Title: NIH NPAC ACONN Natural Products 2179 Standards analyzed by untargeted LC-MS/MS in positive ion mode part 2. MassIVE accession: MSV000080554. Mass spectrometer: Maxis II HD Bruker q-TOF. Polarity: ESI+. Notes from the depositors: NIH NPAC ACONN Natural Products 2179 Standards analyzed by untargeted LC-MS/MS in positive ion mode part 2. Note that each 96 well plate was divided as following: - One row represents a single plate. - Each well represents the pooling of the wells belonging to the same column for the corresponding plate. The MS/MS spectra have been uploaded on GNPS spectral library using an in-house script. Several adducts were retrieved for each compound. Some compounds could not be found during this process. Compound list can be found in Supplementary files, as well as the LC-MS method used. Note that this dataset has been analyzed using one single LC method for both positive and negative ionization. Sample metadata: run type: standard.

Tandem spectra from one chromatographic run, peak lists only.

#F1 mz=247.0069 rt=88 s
Product m/z	INTENSITY
79.019	5
90.902	12
99.008	7
105.922	3
109.978	4
117.011	4
119.094	3
125.001	19
125.974	5
140.923	3
140.997	10
143.014	43
143.983	25
153.895	20
158.964	3
159.007	100
161.011	3
168.918	19
168.991	30
171.904	38
171.983	7
177.030	4
185.007	5
186.928	52
187.002	69
187.933	4
189.914	16
204.935	3

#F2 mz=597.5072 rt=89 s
Product m/z	INTENSITY
136.977	8
149.981	5
152.949	12
154.987	15
155.941	6
170.959	8
172.992	5
247.930	5
248.918	5
259.943	7
299.925	6
342.928	5
386.475	5
395.981	4
451.491	6
453.947	11
498.996	5
507.503	13
519.492	25
519.995	8
520.492	6
528.501	100
528.789	4
529.001	40
537.502	29
565.964	9
566.952	5
575.489	4

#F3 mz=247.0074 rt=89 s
Product m/z	INTENSITY
79.024	3
87.902	5
90.907	7
97.010	5
99.003	3
108.915	9
125.003	20
125.974	10
126.921	4
140.996	21
143.013	28
143.985	34
153.896	13
153.970	4
157.011	5
159.008	100
160.008	4
168.916	17
168.993	38
169.922	5
171.905	21
171.985	3
186.929	51
186.975	5
187.002	76
187.939	4
189.914	8
218.993	4

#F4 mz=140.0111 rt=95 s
Product m/z	INTENSITY
80.991	66
88.992	13
95.996	12
97.008	82
97.995	18
99.003	100
101.993	25
105.967	10
106.955	14
106.971	14
109.982	12
110.010	10
115.016	9
119.011	19
120.978	9
123.979	9
124.963	16
125.002	8
125.973	21
127.976	9

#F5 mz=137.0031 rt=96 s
Product m/z	INTENSITY
69.987	4
70.992	2
74.010	3
76.999	7
77.986	22
78.985	2
85.947	4
86.002	9
86.993	67
87.051	4
87.927	3
87.985	4
90.057	2
90.952	4
94.943	2
94.981	3
95.008	100
95.085	3
95.999	73
96.025	3
97.008	8
101.998	3
104.014	48
105.005	2
108.009	5
116.005	6
125.017	3

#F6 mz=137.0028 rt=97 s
Product m/z	INTENSITY
76.992	6
77.987	7
85.979	3
86.004	23
86.039	3
86.992	80
87.121	2
87.929	4
88.003	9
88.040	2
90.948	8
93.047	4
95.010	100
95.999	60
97.005	15
99.006	9
100.990	2
102.956	8
104.014	43
104.141	3
104.990	7
105.017	5
107.997	6
113.017	5
116.008	7
123.977	2
125.012	12

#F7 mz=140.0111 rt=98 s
Product m/z	INTENSITY
76.965	9
78.960	10
78.993	19
79.023	8
80.990	29
90.983	18
95.015	15
97.008	100
99.003	49
100.998	10
104.961	6
106.953	15
106.976	6
120.988	9
121.950	8
122.022	14
122.059	7
122.945	7
122.968	9
123.970	7
124.964	20
125.968	10

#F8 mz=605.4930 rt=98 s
Product m/z	INTENSITY
123.992	3
137.924	7
152.947	32
153.949	6
154.945	3
155.934	29
168.961	5
170.958	100
171.959	7
172.955	8
173.943	8
188.968	25
190.961	4
247.934	6
321.929	8
433.937	4
489.995	3
527.476	4
536.488	8
544.493	4
545.489	67
545.994	21
546.499	5
565.967	8
566.491	8
566.975	7
575.486	16
576.489	4

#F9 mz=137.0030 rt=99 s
Product m/z	INTENSITY
71.011	4
76.941	4
76.997	4
77.988	24
78.993	11
86.003	6
86.992	100
87.017	5
87.047	2
87.103	3
87.931	7
87.999	8
89.925	5
92.973	5
92.996	3
95.010	80
95.999	99
96.999	12
101.999	2
104.013	28
108.009	6
108.950	4
108.995	3
116.005	7
117.917	3
118.101	4
120.947	3
125.008	4

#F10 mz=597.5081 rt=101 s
Product m/z	INTENSITY
137.925	5
154.988	27
170.956	7
172.992	11
188.965	5
247.933	12
298.057	9
321.921	6
389.939	4
395.485	12
431.961	6
451.494	21
453.959	9
480.488	5
494.948	5
498.491	14
507.497	7
507.903	4
517.522	5
519.487	40
520.001	8
528.419	5
528.500	100
528.996	26
537.505	18
545.920	7
545.977	15
565.964	20

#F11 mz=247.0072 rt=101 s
Product m/z	INTENSITY
90.903	12
97.008	5
98.997	4
104.992	3
125.003	16
125.958	4
125.972	4
126.927	8
139.001	4
140.998	17
142.974	6
143.012	30
143.985	39
153.894	29
155.024	4
159.006	100
160.011	6
168.919	19
168.993	45
171.057	4
171.905	48
171.977	8
186.856	3
186.929	56
187.003	64
188.014	4
189.917	16
204.940	4

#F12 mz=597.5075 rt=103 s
Product m/z	INTENSITY
139.930	5
152.946	7
154.983	13
166.029	6
170.958	16
172.995	16
184.999	4
256.965	7
321.931	6
343.071	5
404.494	5
451.489	13
454.932	5
463.477	6
463.515	5
498.489	12
507.504	7
519.425	4
519.494	14
520.007	7
528.497	100
529.001	17
529.496	12
536.975	5
537.495	9
545.980	5
563.140	4
565.964	11

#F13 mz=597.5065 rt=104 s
Product m/z	INTENSITY
95.009	14
136.972	8
152.951	7
154.987	5
248.917	5
265.951	5
286.323	5
321.938	5
442.496	9
442.996	5
451.493	18
451.944	6
451.988	6
498.490	9
519.495	30
519.720	8
519.769	5
519.997	15
520.497	6
528.497	100
528.994	25
529.500	10
537.507	5
538.509	8
545.489	10
545.974	5
565.965	9
566.977	5

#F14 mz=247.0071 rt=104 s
Product m/z	INTENSITY
90.904	12
99.003	5
108.913	4
116.035	4
125.002	13
126.925	2
140.906	3
140.994	9
142.979	3
143.012	35
143.984	19
144.992	3
148.090	2
153.894	32
159.007	100
160.014	4
161.999	2
168.917	23
168.991	26
170.071	3
171.905	39
172.907	3
186.928	62
187.002	53
187.928	4
189.915	13
204.941	4
233.930	3

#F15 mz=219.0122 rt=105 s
Product m/z	INTENSITY
87.905	2
97.005	3
99.001	12
107.960	5
108.011	4
112.077	4
117.072	3
122.979	2
123.024	4
125.010	4
126.969	3
127.003	3
134.959	3
140.995	13
143.932	15
143.982	40
150.958	4
157.970	3
158.949	11
159.008	100
159.088	4
161.001	4
168.954	4
177.010	3
182.029	2
187.031	3
196.948	2
202.984	4

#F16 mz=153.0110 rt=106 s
Product m/z	INTENSITY
74.931	5
78.996	38
79.021	7
88.994	9
90.946	4
90.979	10
92.008	3
97.008	100
98.998	3
101.015	19
101.943	4
104.996	15
108.988	15
109.012	19
110.018	12
115.989	3
118.014	7
118.977	3
120.005	4
122.969	6
123.008	16
124.990	6
132.013	3
139.000	9
140.979	26
141.017	38
141.985	3
150.965	5

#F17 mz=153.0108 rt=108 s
Product m/z	INTENSITY
72.933	4
74.930	5
78.996	34
79.020	16
81.008	8
88.992	11
92.883	6
96.967	5
96.986	9
97.007	100
100.946	5
101.014	14
104.995	30
108.992	8
110.018	8
118.015	7
122.970	10
123.008	15
124.989	7
127.003	6
130.020	7
132.012	8
139.000	8
140.980	33
141.015	26
141.986	13
142.018	8
143.970	7

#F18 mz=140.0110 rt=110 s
Product m/z	INTENSITY
78.996	45
80.990	18
88.991	6
92.985	7
97.007	100
98.012	4
99.005	59
99.994	4
104.958	3
106.984	6
109.002	7
110.007	11
111.994	11
117.015	15
120.988	3
122.980	8
124.965	22
124.999	4
125.045	4
127.951	9
127.987	3
131.997	10
137.920	3

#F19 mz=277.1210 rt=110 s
Product m/z	INTENSITY
79.019	3
105.038	3
105.067	2
108.044	3
108.064	2
114.986	3
119.084	3
123.992	9
125.010	3
134.994	3
138.948	4
139.818	4
141.059	2
146.049	3
151.003	3
158.994	3
161.072	39
175.067	2
182.037	2
185.105	3
189.067	80
190.069	24
202.072	5
204.090	10
224.889	3
255.046	3
262.095	32
277.120	100

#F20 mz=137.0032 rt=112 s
Product m/z	INTENSITY
76.997	6
77.988	23
78.013	4
80.011	5
83.035	7
85.987	4
86.004	8
86.992	84
87.966	5
87.990	6
90.945	4
91.055	4
94.040	7
95.010	100
95.092	4
95.999	89
97.003	8
99.009	11
102.952	4
104.015	79
105.005	4
107.002	3
107.973	6
108.012	4
113.018	3
116.006	3
118.990	5
125.010	7

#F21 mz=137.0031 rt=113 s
Product m/z	INTENSITY
72.939	3
76.998	11
77.989	24
78.011	4
78.997	3
79.020	2
86.002	30
86.992	51
90.952	3
92.985	3
93.994	3
94.045	3
95.009	100
95.103	4
95.999	61
97.000	5
100.940	2
102.953	2
103.923	5
104.013	57
116.007	9
116.996	3
125.011	7
125.970	3

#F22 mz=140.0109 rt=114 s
Product m/z	INTENSITY
78.997	30
80.992	4
82.967	5
87.989	8
90.986	5
95.001	10
97.007	100
99.003	28
101.995	6
106.952	7
107.966	7
108.973	10
109.979	3
110.013	7
117.016	7
120.990	5
122.972	6
124.962	10
124.999	7
125.979	9
126.991	5
127.953	5
140.010	7

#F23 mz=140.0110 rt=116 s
Product m/z	INTENSITY
76.961	7
78.996	48
80.991	9
81.018	5
88.988	5
90.980	5
94.974	4
95.973	5
97.007	100
99.003	63
99.962	4
104.958	5
109.961	3
109.977	11
110.008	12
115.018	7
116.998	5
117.015	25
122.952	4
122.970	7
122.985	10
124.968	37
125.973	4
126.985	4
127.952	4
129.003	4

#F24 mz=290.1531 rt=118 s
Product m/z	INTENSITY
79.051	3
118.066	8
146.061	20
146.082	7
147.065	4
149.061	3
159.094	4
172.099	3
173.107	15
174.117	3
175.090	3
185.110	4
187.089	4
189.082	3
201.103	16
202.075	23
202.112	13
204.089	9
217.098	38
218.105	4
230.106	83
231.108	7
245.129	97
246.129	4
257.114	3
262.156	36
263.159	3
290.150	100

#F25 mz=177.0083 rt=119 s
Product m/z	INTENSITY
76.998	5
77.997	3
78.991	2
86.002	26
86.996	18
87.996	8
91.053	4
95.010	100
96.005	31
97.003	17
104.015	55
104.079	2
104.987	2
105.013	11
107.003	3
108.002	2
108.996	5
110.987	2
116.006	19
117.005	13
118.001	9
120.006	2
125.010	9
126.010	8
146.010	5
147.005	4
148.001	2
174.983	6

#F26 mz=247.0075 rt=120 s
Product m/z	INTENSITY
72.935	3
78.995	3
90.889	3
90.903	5
95.011	3
97.008	4
117.071	3
119.087	3
125.002	14
125.972	7
140.998	11
143.012	54
143.986	27
145.014	3
153.896	10
159.008	100
167.002	3
168.918	11
168.991	31
171.905	33
172.912	3
179.959	3
185.006	4
186.929	32
187.003	74
189.916	9
204.936	7
231.112	4

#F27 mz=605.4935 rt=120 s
Product m/z	INTENSITY
118.088	6
119.050	4
127.046	8
147.046	18
152.946	26
153.007	7
155.935	12
162.068	5
163.039	5
168.957	8
170.959	45
173.941	5
207.111	6
309.088	5
337.107	100
337.144	36
338.106	11
338.139	9
339.115	7
435.104	6
444.182	5
471.465	4
545.495	57
545.973	4
546.493	14
547.496	4
566.492	9
575.487	29

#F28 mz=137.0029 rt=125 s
Product m/z	INTENSITY
74.014	3
74.976	3
76.998	2
77.987	14
79.020	2
80.013	2
86.002	29
86.049	2
86.992	56
87.037	2
87.122	2
87.929	6
87.997	10
92.082	3
95.009	100
95.999	68
97.003	10
100.942	2
102.000	3
102.952	8
104.016	44
105.006	3
113.018	3
116.006	9
116.102	3
118.994	3
120.966	2
125.011	2

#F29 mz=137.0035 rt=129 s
Product m/z	INTENSITY
70.958	1
72.933	2
76.999	2
77.987	27
78.013	1
79.010	2
79.021	2
80.058	2
86.002	11
86.992	54
87.996	6
88.050	2
95.009	100
95.053	3
95.074	2
95.998	73
99.006	4
99.992	3
102.955	3
104.014	38
105.016	3
107.016	2
107.994	3
116.005	2
116.997	3
118.954	2
120.960	3
125.014	1

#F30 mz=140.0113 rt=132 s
Product m/z	INTENSITY
76.968	10
78.012	9
78.996	47
79.023	7
80.991	13
90.989	5
91.919	7
96.972	5
97.008	100
98.000	17
99.002	70
101.989	23
106.011	9
109.978	4
110.008	18
117.017	5
118.995	5
119.013	14
122.967	7
124.966	55
124.999	6
128.166	11
129.966	5
140.014	7
